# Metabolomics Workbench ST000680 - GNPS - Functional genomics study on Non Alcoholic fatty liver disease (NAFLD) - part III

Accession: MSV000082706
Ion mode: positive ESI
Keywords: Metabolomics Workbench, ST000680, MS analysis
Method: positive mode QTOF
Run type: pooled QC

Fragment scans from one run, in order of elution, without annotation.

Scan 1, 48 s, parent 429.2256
peak_mz & Rel. Int. \\
59.065 & 37 \\
83.050 & 38 \\
105.070 & 23 \\
119.086 & 219 \\
133.066 & 52 \\
133.102 & 151 \\
135.081 & 21 \\
147.064 & 12 \\
175.010 & 11 \\
227.043 & 18 \\
257.059 & 28 \\
277.104 & 14 \\
295.117 & 39 \\
313.120 & 402 \\
327.151 & 30 \\
369.181 & 481 \\
383.334 & 30 \\
429.229 & 999 \\

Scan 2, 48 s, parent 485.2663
peak_mz & Rel. Int. \\
59.063 & 20 \\
71.063 & 293 \\
72.083 & 14 \\
88.112 & 51 \\
89.063 & 13 \\
89.109 & 10 \\
89.117 & 6 \\
101.108 & 7 \\
283.185 & 21 \\
386.208 & 13 \\
425.136 & 27 \\
425.152 & 18 \\
468.374 & 19 \\
485.272 & 999 \\

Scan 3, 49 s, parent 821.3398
peak_mz & Rel. Int. \\
407.137 & 135 \\
407.182 & 42 \\
437.193 & 79 \\
453.166 & 999 \\
821.346 & 214 \\

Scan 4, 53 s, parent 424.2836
peak_mz & Rel. Int. \\
59.063 & 45 \\
133.085 & 39 \\
175.016 & 86 \\
195.123 & 102 \\
227.043 & 21 \\
239.154 & 45 \\
283.171 & 21 \\
295.031 & 120 \\
343.193 & 20 \\
350.096 & 21 \\
351.094 & 740 \\
366.304 & 19 \\
389.325 & 41 \\
407.156 & 969 \\
407.335 & 201 \\
424.281 & 999 \\

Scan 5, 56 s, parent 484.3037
peak_mz & Rel. Int. \\
88.113 & 285 \\
89.061 & 8 \\
100.112 & 6 \\
133.086 & 12 \\
157.159 & 10 \\
177.111 & 10 \\
201.182 & 8 \\
221.138 & 7 \\
245.212 & 23 \\
283.174 & 13 \\
327.200 & 14 \\
391.308 & 18 \\
467.358 & 90 \\
482.744 & 13 \\
484.302 & 999 \\

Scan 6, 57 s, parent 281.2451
peak_mz & Rel. Int. \\
81.071 & 46 \\
95.089 & 36 \\
105.069 & 42 \\
107.087 & 35 \\
121.032 & 51 \\
122.032 & 57 \\
123.034 & 52 \\
133.065 & 692 \\
135.079 & 102 \\
147.066 & 41 \\
149.024 & 592 \\
150.027 & 916 \\
151.029 & 999 \\
205.087 & 36 \\
206.091 & 79 \\
207.094 & 217 \\
263.239 & 89 \\
281.247 & 153 \\

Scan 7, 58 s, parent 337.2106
peak_mz & Rel. Int. \\
58.887 & 17 \\
59.063 & 535 \\
119.085 & 20 \\
133.063 & 37 \\
142.081 & 11 \\
159.114 & 13 \\
161.100 & 12 \\
175.115 & 12 \\
187.105 & 12 \\
216.945 & 13 \\
254.154 & 40 \\
259.201 & 11 \\
277.097 & 11 \\
279.087 & 11 \\
279.179 & 15 \\
319.200 & 12 \\
320.230 & 12 \\
337.212 & 999 \\

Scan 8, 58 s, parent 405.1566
peak_mz & Rel. Int. \\
59.061 & 43 \\
121.066 & 45 \\
121.096 & 26 \\
132.144 & 104 \\
175.012 & 176 \\
293.036 & 325 \\
321.148 & 31 \\
331.128 & 53 \\
332.129 & 32 \\
343.217 & 43 \\
345.204 & 43 \\
345.230 & 32 \\
349.099 & 999 \\
349.163 & 44 \\
387.320 & 23 \\
388.168 & 23 \\
388.188 & 257 \\
405.160 & 888 \\

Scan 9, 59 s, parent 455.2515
peak_mz & Rel. Int. \\
59.063 & 168 \\
88.114 & 10 \\
119.085 & 11 \\
135.080 & 11 \\
453.744 & 6 \\
455.253 & 999 \\

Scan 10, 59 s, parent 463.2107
peak_mz & Rel. Int. \\
59.063 & 134 \\
219.182 & 7 \\
298.981 & 5 \\
359.176 & 7 \\
365.135 & 7 \\
381.116 & 50 \\
399.284 & 21 \\
403.122 & 11 \\
403.150 & 6 \\
407.108 & 6 \\
410.291 & 9 \\
421.183 & 15 \\
422.177 & 66 \\
428.347 & 11 \\
430.090 & 11 \\
446.104 & 15 \\
463.212 & 999 \\

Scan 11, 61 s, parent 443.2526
peak_mz & Rel. Int. \\
59.063 & 215 \\
119.085 & 197 \\
121.001 & 12 \\
133.063 & 14 \\
135.080 & 31 \\
147.115 & 12 \\
163.104 & 12 \\
263.123 & 25 \\
264.128 & 13 \\
264.140 & 17 \\
301.138 & 33 \\
309.131 & 17 \\
360.958 & 18 \\
383.068 & 16 \\
399.182 & 13 \\
425.382 & 26 \\
426.342 & 13 \\
443.255 & 999 \\

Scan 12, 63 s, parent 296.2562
peak_mz & Rel. Int. \\
121.028 & 30 \\
149.023 & 999 \\
205.085 & 185 \\
279.159 & 253 \\
296.255 & 319 \\

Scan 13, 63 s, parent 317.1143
peak_mz & Rel. Int. \\
109.101 & 7 \\
151.148 & 6 \\
162.139 & 6 \\
165.129 & 6 \\
179.147 & 8 \\
231.206 & 7 \\
246.230 & 14 \\
254.254 & 22 \\
256.967 & 36 \\
264.240 & 29 \\
271.235 & 6 \\
281.246 & 29 \\
281.267 & 8 \\
282.252 & 182 \\
298.949 & 8 \\
299.257 & 8 \\
300.262 & 104 \\
317.115 & 999 \\

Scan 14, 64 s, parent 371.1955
peak_mz & Rel. Int. \\
59.064 & 614 \\
129.051 & 39 \\
133.068 & 27 \\
145.102 & 13 \\
157.100 & 29 \\
173.099 & 13 \\
175.014 & 59 \\
185.131 & 54 \\
268.262 & 216 \\
275.279 & 44 \\
289.153 & 12 \\
315.134 & 182 \\
353.205 & 20 \\
353.258 & 20 \\
353.316 & 25 \\
353.336 & 18 \\
371.200 & 999 \\

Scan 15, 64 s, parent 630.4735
peak_mz & Rel. Int. \\
89.059 & 20 \\
133.074 & 13 \\
177.107 & 19 \\
201.185 & 9 \\
221.141 & 47 \\
245.207 & 15 \\
274.273 & 25 \\
317.115 & 18 \\
351.097 & 141 \\
351.180 & 12 \\
352.101 & 108 \\
415.264 & 16 \\
479.350 & 16 \\
595.411 & 12 \\
613.409 & 29 \\
613.452 & 74 \\
613.478 & 16 \\
630.481 & 999 \\

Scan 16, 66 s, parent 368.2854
peak_mz & Rel. Int. \\
88.113 & 163 \\
89.118 & 53 \\
91.056 & 64 \\
102.128 & 152 \\
175.144 & 74 \\
193.063 & 130 \\
233.055 & 68 \\
233.093 & 50 \\
238.255 & 193 \\
259.065 & 91 \\
274.273 & 999 \\
277.085 & 443 \\
330.316 & 510 \\
333.253 & 98 \\
333.278 & 383 \\
350.305 & 240 \\
351.156 & 171 \\
351.287 & 250 \\

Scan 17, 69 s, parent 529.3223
peak_mz & Rel. Int. \\
59.061 & 79 \\
89.061 & 56 \\
133.084 & 71 \\
134.091 & 25 \\
177.111 & 71 \\
221.141 & 18 \\
229.210 & 25 \\
273.242 & 23 \\
274.277 & 25 \\
371.221 & 34 \\
372.226 & 95 \\
388.284 & 27 \\
456.263 & 29 \\
469.138 & 23 \\
511.370 & 35 \\
512.388 & 510 \\
520.881 & 18 \\
529.324 & 999 \\

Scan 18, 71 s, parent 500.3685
peak_mz & Rel. Int. \\
59.064 & 62 \\
86.073 & 92 \\
89.064 & 44 \\
101.105 & 35 \\
102.130 & 999 \\
133.088 & 60 \\
149.084 & 43 \\
167.139 & 30 \\
283.177 & 59 \\
301.133 & 60 \\
374.980 & 67 \\
399.246 & 255 \\
415.216 & 47 \\
465.313 & 100 \\
482.262 & 102 \\
483.242 & 102 \\
483.347 & 51 \\
483.382 & 153 \\

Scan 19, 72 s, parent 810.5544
peak_mz & Rel. Int. \\
184.071 & 27 \\
207.103 & 15 \\
263.126 & 33 \\
335.253 & 13 \\
397.200 & 552 \\
414.224 & 29 \\
749.498 & 12 \\
793.534 & 85 \\
810.553 & 999 \\

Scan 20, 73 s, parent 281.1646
peak_mz & Rel. Int. \\
57.072 & 26 \\
121.029 & 53 \\
122.032 & 44 \\
123.033 & 23 \\
149.023 & 454 \\
150.026 & 758 \\
151.028 & 999 \\
180.067 & 23 \\
205.084 & 59 \\
206.091 & 101 \\
207.090 & 166 \\
225.101 & 20 \\
235.241 & 26 \\
245.221 & 29 \\
281.163 & 331 \\

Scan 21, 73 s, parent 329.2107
peak_mz & Rel. Int. \\
98.984 & 75 \\
174.993 & 27 \\
187.106 & 49 \\
195.144 & 25 \\
252.997 & 36 \\
268.263 & 844 \\
269.180 & 19 \\
311.186 & 20 \\
312.218 & 40 \\
312.248 & 27 \\
329.208 & 999 \\

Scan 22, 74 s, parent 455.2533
peak_mz & Rel. Int. \\
59.063 & 388 \\
88.117 & 12 \\
119.085 & 17 \\
177.132 & 26 \\
283.173 & 26 \\
321.170 & 9 \\
395.157 & 8 \\
414.190 & 8 \\
438.327 & 15 \\
438.354 & 50 \\
438.377 & 13 \\
455.256 & 999 \\

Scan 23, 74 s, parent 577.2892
peak_mz & Rel. Int. \\
59.061 & 58 \\
133.091 & 49 \\
233.185 & 17 \\
277.209 & 56 \\
278.214 & 28 \\
374.947 & 33 \\
419.184 & 69 \\
435.144 & 47 \\
448.276 & 59 \\
456.930 & 48 \\
517.166 & 13 \\
517.201 & 13 \\
517.283 & 26 \\
517.309 & 64 \\
560.381 & 250 \\
577.283 & 999 \\

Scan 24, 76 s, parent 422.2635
peak_mz & Rel. Int. \\
59.062 & 118 \\
88.111 & 164 \\
96.995 & 62 \\
175.013 & 136 \\
195.117 & 143 \\
209.110 & 49 \\
211.199 & 282 \\
221.060 & 51 \\
223.135 & 196 \\
264.142 & 74 \\
293.031 & 193 \\
293.047 & 59 \\
322.156 & 205 \\
349.098 & 999 \\
362.149 & 43 \\
387.327 & 67 \\
405.153 & 925 \\
405.327 & 180 \\

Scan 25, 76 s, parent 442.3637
peak_mz & Rel. Int. \\
59.062 & 222 \\
60.064 & 14 \\
88.114 & 46 \\
102.129 & 16 \\
119.087 & 21 \\
129.060 & 16 \\
133.066 & 37 \\
175.116 & 35 \\
199.104 & 45 \\
323.235 & 19 \\
383.322 & 14 \\
397.198 & 247 \\
407.267 & 29 \\
425.231 & 44 \\
425.268 & 22 \\
425.327 & 29 \\
425.355 & 33 \\
442.363 & 999 \\

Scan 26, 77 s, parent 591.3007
peak_mz & Rel. Int. \\
59.064 & 31 \\
89.061 & 14 \\
121.067 & 13 \\
133.090 & 21 \\
149.098 & 15 \\
177.107 & 22 \\
248.205 & 31 \\
291.233 & 26 \\
292.230 & 53 \\
313.235 & 279 \\
313.320 & 412 \\
428.301 & 19 \\
448.259 & 14 \\
449.147 & 19 \\
533.305 & 13 \\
573.405 & 27 \\
574.399 & 299 \\
591.309 & 999 \\

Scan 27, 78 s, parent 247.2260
peak_mz & Rel. Int. \\
57.071 & 123 \\
63.051 & 22 \\
71.088 & 138 \\
72.085 & 23 \\
85.102 & 201 \\
89.057 & 139 \\
89.063 & 127 \\
99.115 & 81 \\
107.071 & 557 \\
205.138 & 39 \\
212.139 & 40 \\
230.102 & 82 \\
230.133 & 124 \\
230.154 & 206 \\
247.224 & 999 \\

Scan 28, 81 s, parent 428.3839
peak_mz & Rel. Int. \\
59.063 & 201 \\
74.097 & 6 \\
88.115 & 29 \\
119.082 & 25 \\
133.068 & 15 \\
137.133 & 6 \\
155.086 & 12 \\
267.162 & 24 \\
327.194 & 9 \\
383.311 & 19 \\
392.304 & 14 \\
392.330 & 10 \\
410.263 & 20 \\
410.321 & 20 \\
411.229 & 37 \\
411.300 & 9 \\
411.333 & 20 \\
428.384 & 999 \\

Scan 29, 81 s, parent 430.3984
peak_mz & Rel. Int. \\
59.063 & 283 \\
88.115 & 36 \\
102.125 & 29 \\
133.066 & 70 \\
134.069 & 17 \\
311.302 & 44 \\
371.337 & 21 \\
377.312 & 21 \\
392.316 & 28 \\
395.284 & 21 \\
412.197 & 29 \\
413.303 & 58 \\
430.396 & 999 \\

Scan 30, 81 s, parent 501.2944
peak_mz & Rel. Int. \\
59.064 & 999 \\
119.083 & 67 \\
122.071 & 551 \\
380.256 & 693 \\
416.218 & 150 \\
419.176 & 126 \\
499.731 & 137 \\
